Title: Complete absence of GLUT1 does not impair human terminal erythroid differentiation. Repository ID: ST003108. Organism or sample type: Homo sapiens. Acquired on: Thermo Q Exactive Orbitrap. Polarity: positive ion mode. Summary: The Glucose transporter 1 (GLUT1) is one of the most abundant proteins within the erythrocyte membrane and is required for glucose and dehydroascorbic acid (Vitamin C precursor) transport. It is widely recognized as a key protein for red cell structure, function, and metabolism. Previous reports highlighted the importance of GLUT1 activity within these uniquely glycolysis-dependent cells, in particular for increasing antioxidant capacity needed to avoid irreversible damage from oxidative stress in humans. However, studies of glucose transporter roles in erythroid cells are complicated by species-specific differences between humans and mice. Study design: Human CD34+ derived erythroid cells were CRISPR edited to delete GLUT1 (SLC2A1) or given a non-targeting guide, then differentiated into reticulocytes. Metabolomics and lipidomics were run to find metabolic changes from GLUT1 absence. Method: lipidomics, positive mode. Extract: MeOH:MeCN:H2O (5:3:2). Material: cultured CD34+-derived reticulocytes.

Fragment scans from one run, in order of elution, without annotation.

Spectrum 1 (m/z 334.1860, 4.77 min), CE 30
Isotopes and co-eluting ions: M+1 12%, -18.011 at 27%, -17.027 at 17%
msms <- data.frame(peak_mz = c(92.1048, 115.9394, 185.1877, 82.6339, 52.8367, 52.8597),
  ab = c(100, 74, 72, 68, 66, 56))

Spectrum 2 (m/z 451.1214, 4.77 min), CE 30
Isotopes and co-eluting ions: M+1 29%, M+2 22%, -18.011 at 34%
msms <- data.frame(peak_mz = c(415.1418, 92.1015, 59.0609, 189.1465),
  ab = c(100, 31, 25, 19))

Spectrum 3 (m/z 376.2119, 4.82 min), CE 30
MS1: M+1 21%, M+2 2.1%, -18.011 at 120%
msms <- data.frame(peak_mz = c(209.1169, 135.0803, 376.2107, 191.1064, 74.0608, 173.0960, 161.0957, 92.1035, 275.9692, 284.2309),
  ab = c(100, 92, 65, 64, 20, 18, 11, 8, 4, 4))

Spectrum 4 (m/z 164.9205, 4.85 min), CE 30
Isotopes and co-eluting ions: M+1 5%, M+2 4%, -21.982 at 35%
msms <- data.frame(peak_mz = c(164.9203, 92.1025, 68.9892),
  ab = c(100, 17, 9))

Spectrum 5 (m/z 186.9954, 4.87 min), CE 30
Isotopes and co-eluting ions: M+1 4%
msms <- data.frame(peak_mz = c(104.9927, 99.0921, 101.9606, 170.1662, 142.9990, 81.0629, 70.0261),
  ab = c(100, 14, 8, 8, 8, 7, 6))

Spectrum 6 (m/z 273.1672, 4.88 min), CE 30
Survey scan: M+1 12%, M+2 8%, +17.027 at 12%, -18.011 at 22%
msms <- data.frame(peak_mz = c(273.1667, 218.0875, 67.9288, 67.9324, 68.9541, 150.0859, 75.9713, 95.9701, 80.8930, 55.0364),
  ab = c(100, 12, 11, 11, 11, 10, 9, 9, 9, 8))

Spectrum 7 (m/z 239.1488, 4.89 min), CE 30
msms <- data.frame(peak_mz = c(89.0601, 133.0858, 84.0815, 79.9538),
  ab = c(100, 33, 22, 14))

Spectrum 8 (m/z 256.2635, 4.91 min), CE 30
msms <- data.frame(peak_mz = c(256.2611, 140.1430, 57.0715),
  ab = c(100, 27, 13))

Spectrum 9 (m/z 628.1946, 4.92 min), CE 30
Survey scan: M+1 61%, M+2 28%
msms <- data.frame(peak_mz = c(571.1075, 430.8287, 237.9538, 366.9665, 501.7415),
  ab = c(100, 88, 88, 87, 83))

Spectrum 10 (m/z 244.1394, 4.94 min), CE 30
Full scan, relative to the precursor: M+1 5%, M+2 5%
msms <- data.frame(peak_mz = c(119.0191, 161.0658, 142.0351, 179.0765, 101.0092, 137.0290, 160.0451, 92.1035, 124.0250, 79.0211),
  ab = c(100, 75, 57, 47, 22, 21, 18, 17, 14, 10))

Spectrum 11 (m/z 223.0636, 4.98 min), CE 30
msms <- data.frame(peak_mz = c(149.0235, 92.1028, 107.0497, 70.9731),
  ab = c(100, 85, 50, 40))

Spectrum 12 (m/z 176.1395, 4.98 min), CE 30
msms <- data.frame(peak_mz = c(118.0862, 99.0631, 176.1432, 98.1141, 77.0727),
  ab = c(100, 33, 33, 30, 29))

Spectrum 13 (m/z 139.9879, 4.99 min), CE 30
msms <- data.frame(peak_mz = c(116.9723, 111.0657, 98.9757, 116.9859, 74.0971, 112.0756, 116.9936, 98.9844, 92.1042),
  ab = c(100, 42, 40, 35, 26, 21, 21, 21, 16))
